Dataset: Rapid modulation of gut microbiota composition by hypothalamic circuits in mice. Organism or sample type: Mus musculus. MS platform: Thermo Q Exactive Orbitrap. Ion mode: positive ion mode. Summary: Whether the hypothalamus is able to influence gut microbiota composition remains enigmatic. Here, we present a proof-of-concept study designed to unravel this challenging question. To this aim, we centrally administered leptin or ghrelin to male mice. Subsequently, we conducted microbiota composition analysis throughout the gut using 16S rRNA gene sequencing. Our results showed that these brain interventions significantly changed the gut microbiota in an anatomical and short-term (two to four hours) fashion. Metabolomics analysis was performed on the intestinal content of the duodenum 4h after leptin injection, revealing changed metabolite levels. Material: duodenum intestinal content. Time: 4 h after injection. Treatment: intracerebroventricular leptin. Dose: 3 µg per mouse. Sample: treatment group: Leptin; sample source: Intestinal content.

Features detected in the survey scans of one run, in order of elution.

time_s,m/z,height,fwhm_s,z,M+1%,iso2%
343,271.0922,1.9e5,13,-,-,-
343,450.2846,1.4e5,13,-,-,-
343,81.0423,9.9e4,62,-,-,-
343,285.2169,9.9e4,10,-,-,-
343,158.1175,8.6e4,16,-,-,-
343,484.3633,7.7e4,13,-,-,-
343,370.2584,6.8e4,26,-,-,-
343,515.3515,6.5e4,16,-,-,-
343,388.2682,6.3e4,13,-,-,-
343,95.0572,4.9e4,26,-,-,-
343,357.1765,3.3e4,16,-,-,-
343,576.3302,3.3e4,26,-,-,-
347,480.2773,1.1e6,42,1,28,3
347,498.2882,8.2e5,42,1,32,-
347,492.1862,4.2e5,16,-,-,-
347,206.0481,3.2e5,23,1,8,-
347,410.1045,1.7e5,13,-,-,-
347,842.6258,1.0e5,16,1,46,-
347,279.1701,7.9e4,16,-,-,-
347,228.1593,7.2e4,19,-,-,-
347,534.3615,6.4e4,16,-,-,-
347,519.2981,4.5e4,32,-,-,-
347,95.0635,4.2e4,16,-,-,-
347,298.2012,4.0e4,26,-,-,-
347,521.5121,3.5e4,49,-,-,-
350,384.2740,4.8e5,39,1,20,-
350,114.1277,3.9e5,10,-,-,-
350,536.3250,2.3e5,46,1,22,-
350,190.0498,2.2e5,16,-,-,-
350,130.1227,9.5e4,16,-,-,-
350,251.0695,8.9e4,13,-,-,-
350,478.3159,6.2e4,16,-,-,-
350,383.2288,4.8e4,16,-,-,-
350,533.3910,4.6e4,26,-,-,-
350,126.0208,4.3e4,72,-,-,-
350,344.2542,3.5e4,13,-,-,-
353,288.2166,1.1e6,16,1,16,-
353,174.1489,3.3e5,13,-,-,-
353,156.1383,3.2e5,13,-,-,-
353,264.1592,2.6e5,13,-,-,-
353,128.1062,1.5e5,13,-,-,-
353,231.1702,1.2e5,13,-,-,-
353,771.3799,1.1e5,13,1,41,-
353,260.1239,4.6e4,13,-,-,-
353,206.1175,4.4e4,13,-,-,-
356,593.3334,3.8e5,20,-,-,-
356,124.0870,9.6e4,16,-,-,-
356,126.0913,3.1e4,56,-,-,-
360,519.3098,2.9e5,10,-,-,-
360,88.1120,1.9e5,26,-,-,-
360,654.3820,1.2e5,17,1,30,-
360,227.1388,7.7e4,20,-,-,-
360,340.2226,5.6e4,13,-,-,-
363,310.3099,2.9e5,10,-,-,-
363,158.1539,1.5e5,13,-,-,-
366,529.2942,1.1e6,10,1,34,-
366,84.0574,8.0e5,49,-,-,-
366,408.3104,1.3e5,26,-,-,-
366,326.3051,4.9e4,26,-,-,-
370,118.0862,8.7e5,30,-,-,-
370,142.1226,8.1e5,16,1,8,-
370,314.3049,3.8e5,13,-,-,-
370,205.0818,3.3e5,16,-,-,-
370,555.3132,2.4e5,13,-,-,-
370,130.0498,1.9e5,16,-,-,-
370,456.2448,1.9e5,13,-,-,-
370,149.1073,1.4e5,23,-,-,-
370,149.0460,1.4e5,33,-,-,-
370,343.1970,1.3e5,16,-,-,-
370,391.1970,1.2e5,13,-,-,-
370,329.1815,1.2e5,13,-,-,-
370,150.0582,9.3e4,75,-,-,-
370,373.2075,8.7e4,13,-,-,-
370,322.1756,8.4e4,13,-,-,-
370,484.2761,4.2e4,10,-,-,-
370,316.2227,4.2e4,13,-,-,-
370,517.3303,3.6e4,23,-,-,-
370,68.0496,3.5e4,92,-,-,-
373,282.2787,1.4e6,13,1,19,-
373,298.2737,1.3e6,16,1,20,-
373,200.1644,4.1e5,20,1,15,-
373,486.2552,2.3e5,13,-,-,-
373,250.1435,2.0e5,13,-,-,-
373,149.1487,1.9e5,16,-,-,-
373,330.2379,1.8e5,13,-,-,-
373,249.1078,1.8e5,10,-,-,-
373,88.0757,1.7e5,26,-,-,-
373,280.2630,1.5e5,16,-,-,-
373,182.9851,1.5e5,20,-,-,-
373,696.4156,1.3e5,20,-,-,-
373,130.1087,1.2e5,23,-,-,-
373,550.3517,1.2e5,20,-,-,-
373,145.1083,9.8e4,16,-,-,-
373,471.3538,7.1e4,16,-,-,-
373,424.3417,6.9e4,20,-,-,-
373,718.5363,5.8e4,20,-,-,-
373,214.1436,3.9e4,20,-,-,-
373,123.0854,3.9e4,16,-,-,-
373,148.0967,3.8e4,85,-,-,-
373,158.0964,3.7e4,33,-,-,-
